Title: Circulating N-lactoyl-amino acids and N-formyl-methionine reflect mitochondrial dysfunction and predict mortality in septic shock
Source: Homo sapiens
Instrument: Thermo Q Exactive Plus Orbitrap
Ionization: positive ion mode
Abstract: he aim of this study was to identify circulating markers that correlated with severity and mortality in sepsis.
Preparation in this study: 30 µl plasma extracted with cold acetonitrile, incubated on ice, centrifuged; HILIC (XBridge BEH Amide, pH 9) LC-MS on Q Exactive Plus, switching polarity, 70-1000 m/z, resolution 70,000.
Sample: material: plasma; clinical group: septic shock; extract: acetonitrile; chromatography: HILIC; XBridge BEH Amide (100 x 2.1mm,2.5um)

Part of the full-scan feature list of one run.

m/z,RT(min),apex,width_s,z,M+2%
306.889,5.54,4.3e5,6,-,-
698.796,5.54,4.1e5,5,-,-
502.842,5.54,4.0e5,6,-,-
406.864,5.54,3.9e5,7,-,-
324.918,5.54,3.5e5,6,-,-
206.946,5.54,3.2e5,12,-,-
303.879,5.54,3.2e5,6,-,-
321.909,5.54,2.7e5,6,-,-
518.874,5.54,2.5e5,5,-,-
660.838,5.54,2.4e5,6,-,-
600.818,5.54,2.3e5,5,-,-
354.958,5.54,2.1e5,7,-,-
136.926,5.54,1.8e5,12,-,-
136.917,5.54,1.8e5,7,-,-
136.954,5.54,1.7e5,8,-,-
662.817,5.54,1.4e5,6,-,-
136.965,5.54,1.2e5,10,-,-
136.887,5.56,5.6e5,13,-,-
367.150,5.56,5.4e5,6,-,-
176.935,5.56,4.1e5,12,-,-
376.018,5.56,3.7e5,5,-,-
138.933,5.56,2.4e5,14,-,-
176.865,5.56,2.4e5,13,-,-
94.927,5.56,2.4e5,16,-,-
136.963,5.56,1.8e5,14,-,-
86.909,5.56,1.6e5,14,-,-
234.795,5.56,1.5e5,10,-,-
140.918,5.56,1.5e5,19,-,-
288.955,5.56,1.3e5,12,-,-
343.981,5.58,2.0e6,6,-,-
305.966,5.58,1.6e6,5,-,-
193.038,5.58,1.2e6,5,-,-
152.022,5.58,8.7e5,5,-,-
138.920,5.58,8.5e5,19,-,-
286.957,5.58,8.3e5,13,-,-
392.044,5.58,8.2e5,5,-,-
308.984,5.58,7.6e5,5,-,-
441.958,5.58,7.1e5,5,-,-
213.006,5.58,5.0e5,5,-,-
403.942,5.58,4.3e5,5,-,-
175.050,5.58,4.1e5,5,-,-
345.979,5.58,3.9e5,6,-,-
155.041,5.58,3.1e5,5,-,-
154.063,5.58,2.8e5,7,-,-
405.106,5.58,2.2e5,5,-,-
245.054,5.58,2.0e5,5,-,-
301.971,5.58,1.2e5,6,-,-
241.095,5.60,1.5e6,5,-,-
203.176,5.60,1.4e6,10,1,-
203.139,5.60,1.0e6,6,-,-
310.099,5.60,8.5e5,6,-,-
279.051,5.60,8.1e5,5,-,-
356.068,5.60,6.1e5,5,-,-
351.069,5.60,5.2e5,6,-,-
354.088,5.60,4.2e5,6,-,-
668.737,5.60,3.4e5,14,-,-
316.133,5.60,3.3e5,5,-,-
234.840,5.60,2.1e5,8,-,-
434.829,5.60,1.4e5,6,-,-
246.900,5.60,1.3e5,12,-,-
227.949,5.60,1.2e5,5,-,-
307.102,5.61,1.4e6,5,-,-
232.842,5.61,6.1e5,9,-,-
276.832,5.61,5.3e5,20,-,-
191.098,5.61,4.2e5,5,-,-
242.967,5.61,3.8e5,7,-,-
376.788,5.61,3.6e5,8,-,-
115.029,5.61,3.1e5,5,-,-
412.764,5.61,3.0e5,9,-,-
474.765,5.61,1.8e5,16,-,-
278.830,5.61,1.8e5,7,-,-
309.100,5.61,1.7e5,6,-,-
430.794,5.61,1.5e5,14,-,-
476.762,5.61,1.4e5,5,-,-
379.287,5.63,1.0e6,3,-,-
405.079,5.63,4.2e5,5,-,-
118.061,5.63,2.9e5,5,-,-
298.045,5.63,2.7e5,5,-,-
212.009,5.63,1.8e5,7,-,-
293.019,5.63,1.4e5,5,-,-
366.923,5.63,1.2e5,5,-,-
203.087,5.65,1.4e6,6,1,-
208.119,5.65,9.1e5,6,-,-
314.787,5.65,5.9e5,8,-,-
74.060,5.65,4.3e5,3,-,-
178.951,5.65,3.1e5,6,-,-
229.119,5.65,3.0e5,6,-,-
272.977,5.65,2.3e5,8,-,-
210.122,5.65,2.3e5,5,-,-
175.108,5.65,1.9e5,5,-,-
199.097,5.65,1.6e5,5,-,-
134.129,5.65,1.6e5,7,-,-
414.744,5.65,1.5e5,6,-,-
255.063,5.65,1.4e5,7,-,-
554.191,5.65,1.3e5,6,-,-
195.977,5.67,1.9e6,6,-,-
102.055,5.67,1.3e6,3,-,-
246.237,5.67,1.0e6,5,-,-
233.933,5.67,3.8e5,3,-,-
237.181,5.67,3.0e5,5,-,-
